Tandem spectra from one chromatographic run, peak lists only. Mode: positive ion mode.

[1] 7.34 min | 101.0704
101.0703   999
91.5043   107
90.5212   170

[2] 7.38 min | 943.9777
943.9838   999
901.9601   150
888.8602   116
887.9235   221
862.7996   51
849.5692   139
832.2326   199
804.5734   199
728.4228   139
708.2099   162
601.9044   210
437.8006   170
374.0438   40
228.1124   247

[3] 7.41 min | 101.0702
101.0697   999
100.0866   143

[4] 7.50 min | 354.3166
354.3198   999
349.3139   64
332.3063   153
331.3003   545
318.0031   37
314.3167   55
313.2926   144
295.2810   45
291.8884   42
257.2381   53
228.1167   62
203.0200   47
148.0884   38
147.0836   129
141.9554   34
113.0786   78
111.1152   41
103.0575   44
102.0475   68
99.0637   62
95.0177   36
93.0126   40

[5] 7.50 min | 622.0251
622.0280   999
619.4092   60
583.1038   43
576.3929   19
571.4938   39
521.0918   71
503.1401   84
424.3256   75
415.9687   55
413.9764   48
393.9901   103
392.8974   94
355.6674   22
288.9308   77
240.8516   81
228.1209   84
214.9838   88
212.0773   96

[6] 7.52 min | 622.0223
583.8960   442
547.8842   794
540.6637   303
540.0122   704
460.2205   459
457.9919   500
455.0094   401
423.8445   696
415.9728   508
413.9975   344
369.8030   385
313.8570   385
285.9867   401
283.2815   688
269.9347   508
266.1723   696
260.8987   491
228.9072   999
228.1192   893
184.9809   590
172.9193   303

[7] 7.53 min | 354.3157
354.3183   999
336.3079   53
332.3034   279
331.3034   938
313.2917   80
228.1209   65
167.1791   40
147.0835   59
113.0792   78
109.1014   48
95.0823   41

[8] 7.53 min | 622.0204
604.1657   300
577.1100   428
540.0078   458
517.0035   240
498.0074   548
495.0089   398
478.0004   548
450.9018   743
413.9701   811
403.8627   443
371.9736   375
369.9491   623
337.9924   405
293.9712   593
291.9543   706
290.0036   601
289.9494   999
287.9439   563
270.9181   398
249.9872   255
247.9304   466
227.9291   766

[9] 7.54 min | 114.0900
114.0918   999
113.9622   278
113.0730   341

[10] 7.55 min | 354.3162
354.3204   999
349.3123   21
338.3483   20
337.3152   24
336.3077   27
332.3029   163
331.3014   422
329.2993   29
326.2829   19
314.2861   49
313.2893   102
269.2267   21
200.1512   25
195.1489   21
149.0998   17
147.0815   20
145.1086   27
141.1001   28
117.0755   31
113.0809   27
111.1234   24
77.0061   57

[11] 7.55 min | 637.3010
637.3047   999
608.9442   104
582.2485   125
581.3190   90
581.2461   386
563.0720   121
535.9326   134
535.6864   86
526.1837   75
525.1736   144
480.9626   84
450.6768   84
447.8059   97
394.8050   84
378.8881   70
337.0323   134
310.3166   84
309.2738   89
309.2037   101
303.2143   100
256.8204   101
217.0878   82

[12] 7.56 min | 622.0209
541.0126   777
539.9953   366
538.0086   422
534.8647   344
532.9301   189
502.1634   444
477.9890   666
461.9899   633
458.9836   844
441.7429   300
432.6667   577
385.6856   688
373.9690   444
373.1512   744
353.9682   921
331.0060   700
313.2068   821
289.2066   200
243.9738   999
241.2440   755
223.0375   644

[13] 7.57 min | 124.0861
124.0868   999
124.0351   87
123.0781   71
122.9532   56

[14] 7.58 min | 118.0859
118.1790   26
118.0858   999
117.9529   146

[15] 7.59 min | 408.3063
391.1807   89
373.2602   122
267.1701   340
266.1750   155
265.1046   124
262.1988   195
256.2295   227
250.1783   999
250.1449   166
248.1555   220
244.8430   239
241.8923   220
222.1823   579
221.1708   713
221.1476   230
206.1563   152
179.1306   298
127.1548   152
122.0549   267
107.9979   160

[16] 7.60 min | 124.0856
124.0870   999
124.0389   74
123.0925   103

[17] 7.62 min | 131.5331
115.9631   129
112.0165   240
111.1126   153
111.0186   999
100.8814   61
91.0127   172
89.0011   164

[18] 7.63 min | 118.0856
118.0853   999
90.8988   107

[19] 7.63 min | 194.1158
194.1192   999
136.0771   158

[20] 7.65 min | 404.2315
404.2374   999
390.2023   41
389.2090   87
388.8076   42
388.2086   208
387.2921   25
385.3211   44
384.3274   24
378.2036   36
372.0619   20
368.9194   27
358.9962   36
357.3062   30
327.2498   32
268.7744   31
254.0910   28
228.1190   85
171.0092   36
165.9327   28
119.0865   163
99.0452   61
91.0537   57

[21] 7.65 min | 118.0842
118.0854   999
117.9774   118

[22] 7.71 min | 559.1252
559.1306   999
557.0532   32
551.8675   32
551.3665   32
506.0944   23
468.0972   23
450.1088   29
439.9158   23
377.2194   64
374.1055   20
373.0958   84
371.0883   23
357.0689   76
300.0718   32
290.9373   54
288.0805   30
267.0780   30
264.8403   28
256.8282   52
239.7973   20
223.0720   66
208.0298   50

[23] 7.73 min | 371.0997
371.1003   905
369.4372   278
369.3366   55
355.0738   999
327.0989   192
326.1172   269
312.8292   452
287.9429   158
287.0102   239
286.0171   209
285.9954   269
285.0106   645
283.0222   201
267.0087   389
265.7041   90
252.1219   230
244.2584   256
228.1480   333
228.1370   299
211.1005   141
156.1233   307

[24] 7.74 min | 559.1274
559.1309   999
557.3909   25
555.9077   35
535.0071   37
514.8194   40
474.9318   44
454.6724   29
440.7904   31
373.1011   54
357.0632   42
319.3804   19
304.0233   28
303.9768   33
276.1448   48
270.2908   14
269.7880   23
267.9426   39
251.9521   20
225.0526   29
223.0654   37
203.0968   54
82.9446   30

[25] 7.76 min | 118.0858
118.4568   37
118.0861   999
118.0682   141

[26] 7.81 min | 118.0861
118.2184   15
118.0866   999
117.9576   169

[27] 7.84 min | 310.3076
310.3097   999
293.2784   104
287.8396   71
276.2811   100
275.2755   144
255.8707   115
218.8689   120
198.1910   183
184.0763   62
180.0793   126
165.1640   120
109.0972   94
100.0741   113
95.0824   142

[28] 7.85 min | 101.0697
101.0708   999

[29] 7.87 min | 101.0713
101.1373   190
101.0703   999
100.5107   231

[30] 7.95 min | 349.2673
349.2690   999
347.2985   105
218.9498   93
189.0913   51

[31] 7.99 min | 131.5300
127.9577   165
124.9664   175
111.0199   999

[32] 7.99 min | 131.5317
122.0779   77
121.9709   92
117.9262   74
116.9736   172
115.9616   58
113.0564   202
111.0205   999
110.0163   260

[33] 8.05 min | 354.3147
354.3174   999
336.3097   36
333.3159   32
332.3051   112
331.3030   707
314.2965   67
313.2931   134
131.0889   70
113.0775   34
101.0437   29
99.0619   61

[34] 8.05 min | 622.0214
622.0261   999
620.1096   93
582.9761   62
575.2951   91
558.0016   86
544.8929   104
541.0176   109
540.0123   81
478.0149   83
477.8912   99
425.2970   57
417.9637   126
416.9724   67
395.9722   115
371.9634   128
349.9772   118
342.7710   91
319.8614   118
309.9537   109
267.9446   252
228.1126   195
227.9305   96

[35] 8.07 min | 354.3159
354.3172   999
349.3190   37
332.3049   158
331.3024   876
314.3044   37
313.2912   196
295.2948   39
154.1027   40
147.0878   83
140.0883   40
117.0733   41
101.0399   41

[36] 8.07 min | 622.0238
622.0222   999
619.5357   80
619.4287   149
601.1141   86
540.0101   172
495.9838   104
487.7534   84
485.1202   146
481.8849   108
452.5403   86
413.9871   89
391.9786   87
329.9593   98
325.9608   78
289.9461   105
270.0447   95
247.9357   149
245.9399   124
229.9123   112
226.9185   127
222.0048   81
206.9701   102

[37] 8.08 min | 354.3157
354.3170   999
349.3086   77
336.3087   34
332.3040   160
331.3008   629
313.2928   144
295.2866   64
253.2933   34
145.1042   32
139.1527   33
131.0885   76
129.0759   35
121.0574   29
120.0333   29
117.0739   31
113.0789   37
111.1186   30
109.1031   28
99.0624   42
97.0455   30
89.0427   30
79.0187   30

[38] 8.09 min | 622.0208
620.5149   565
619.0370   504
599.0051   488
579.0071   271
560.0123   349
477.9867   318
455.9755   465
438.1619   504
435.9738   302
413.9748   341
393.9457   434
387.0842   248
332.9586   457
329.9591   550
276.8044   526
271.9329   170
269.9382   387
256.1183   805
229.1245   999
158.0712   612

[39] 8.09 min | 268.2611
243.9197   999
185.8790   801

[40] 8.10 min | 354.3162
354.3207   999
332.3040   113
331.3019   728
313.2907   193
295.2839   53
170.0948   30
131.0922   30
117.0733   100
113.0824   92
111.0613   37
101.0423   42
99.0668   55

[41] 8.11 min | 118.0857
118.0853   999
96.5162   181

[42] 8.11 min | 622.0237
622.0313   999
619.5090   80
619.0878   80
586.8316   98
561.8520   176
559.1339   94
558.0411   100
540.0067   239
477.9942   145
452.7323   135
451.9458   113
446.0544   90
393.9702   158
371.9588   244
294.9396   166
267.9317   143
261.9076   152
255.0990   160
228.1203   246
163.0990   92
150.9505   107
117.0898   205

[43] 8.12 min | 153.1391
153.1427   999
135.9268   261

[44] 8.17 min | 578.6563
578.6644   999
577.0437   129
535.1229   102
531.0443   96
493.0862   67
468.7136   129
384.7744   125
367.7270   87
353.8386   25
300.1663   100
228.1214   104
162.9036   150
91.1215   125

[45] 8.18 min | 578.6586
578.6519   999
563.0161   140
539.3871   119
531.7878   42
499.7220   105
496.6807   71
494.6598   74
492.7226   80
488.0524   42
457.1058   93
409.7361   134
298.8475   29
248.8665   108
244.1556   127
240.1349   100

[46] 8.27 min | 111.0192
97.0092   999
88.0031   875

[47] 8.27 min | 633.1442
584.1630   339
555.6963   339
448.1110   345
426.7323   351
406.1084   452
381.9805   577
374.1040   333
373.0922   452
373.0644   452
371.1067   999
357.0719   321
326.8184   481
309.2877   398
300.0469   404
299.0574   410
297.0836   440
289.0728   404
254.2473   386
234.0217   493
228.1212   565
225.0627   612
186.0196   702

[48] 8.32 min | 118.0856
118.4469   42
118.1269   221
118.0865   999

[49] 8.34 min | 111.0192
111.0199   886
97.0094   999

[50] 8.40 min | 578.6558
575.5020   412
575.4226   793
575.3658   282
560.2014   412
541.0613   351
533.6581   435
373.8220   740
298.3499   404
297.0533   526
290.8470   518
228.1212   999
223.8828   297
161.9829   907

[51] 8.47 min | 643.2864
641.4601   414
627.3622   596
604.6097   636
601.5306   545
587.5394   686
582.6161   424
552.8177   394
496.9431   626
477.2043   929
467.1075   596
454.3681   848
440.3683   515
439.9344   333
439.1620   666
438.7553   505
347.7814   757
320.7989   585
307.0819   475
264.0901   999
228.1169   464
135.0023   868
117.0821   323

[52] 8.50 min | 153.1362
136.1065   938
135.9246   999

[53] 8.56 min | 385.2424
385.2460   999
383.3394   32
363.8080   27
339.3376   13
338.3257   25
321.9695   17
319.9839   24
296.2090   12
274.1223   97
273.1218   106
250.0378   26
228.1164   35
216.0991   24
160.9939   141
102.0199   36
95.0915   24

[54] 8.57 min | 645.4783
643.5891   370
643.0192   488
622.4215   393
619.9645   425
588.5384   433
587.5536   850
490.9448   684
480.0102   621
443.3104   267
424.1650   425
391.3068   323
386.0798   157
344.2291   511
312.7673   456
297.8671   464
292.8545   723
284.8145   999
273.1432   574
190.9640   346
190.8990   535
139.0059   598
87.0523   684

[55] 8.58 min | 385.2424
385.2472   999
383.2241   184
338.3311   664
326.0255   188
301.9039   201
275.9303   80
275.1175   188
273.1148   590
174.0181   349
161.0066   40

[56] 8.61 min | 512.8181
510.5787   999
509.5836   462
491.8218   578
489.8153   544
470.2980   122
463.8438   360
430.8309   217
400.7650   224
366.0558   347
300.3481   360
234.9664   496
198.8581   544
182.8705   693
177.0732   367
101.0667   625
84.0066   462

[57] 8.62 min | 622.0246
619.5135   409
544.5666   486
539.9980   423
537.6959   506
528.9464   396
527.3980   506
477.9826   493
475.9897   472
457.0026   375
453.2865   576
412.0168   402
365.7332   506
353.9551   638
344.9705   846
333.9495   673
248.9150   458
244.8480   382
228.1222   999
227.9286   437
225.9307   354
190.9029   409
170.9599   451

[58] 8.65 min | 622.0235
622.0244   999
620.4053   135
619.6411   41
607.3696   50
563.4149   63
558.0773   56
477.9942   54
453.0155   45
449.9487   41
431.7270   59
372.9596   46
352.9359   87
313.1020   48
283.2572   36
269.9376   133
269.2804   59
268.9242   78
228.9336   50
228.1189   88
226.0995   60
208.8899   53
188.9010   59

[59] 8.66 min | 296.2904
296.2921   999
280.1313   158
279.2636   174
257.2502   161
243.0592   297
236.1996   180
233.8982   395
226.1084   155
216.1529   341
209.1273   196
205.1965   240
171.0090   142

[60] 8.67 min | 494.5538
471.7950   518
441.8146   595
412.1143   442
399.9474   450
377.9815   404
361.1601   534
318.8115   999
298.3516   579
287.9161   518
274.8118   404
270.3147   549
250.9391   488
246.8077   381
242.8522   641
229.1229   763
229.1025   511
228.1200   900
194.0264   587
165.0617   717
156.1402   724
140.0729   778
126.0582   541

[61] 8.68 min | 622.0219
622.0293   999
620.5184   126
619.1282   122
618.8384   32
616.7248   63
539.9669   86
535.6336   57
532.3468   119
493.3327   102
479.3687   126
475.9850   74
472.6557   158
393.9699   295
363.1349   66
353.9706   156
351.9518   77
274.9435   158
265.9439   99
265.1758   99
228.1227   104
218.9233   54
181.1969   110

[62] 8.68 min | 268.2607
268.2644   999
205.1890   26
182.8943   108
114.8652   160

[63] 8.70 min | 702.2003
447.1280   206
446.1201   240
445.1269   439
429.0898   349
373.0900   287
372.1017   999
371.1023   899
360.0165   203
359.0395   179
357.0697   246
356.0661   370
355.0660   417
341.0192   274
299.0664   698
297.0830   294
282.0611   226
281.0494   428
269.0032   147
267.0037   414
228.1260   236
223.0602   367
207.0291   324

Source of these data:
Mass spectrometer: maXis
Run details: run type: blank
Study: skin swabs
Tags: skin swabs, lesions
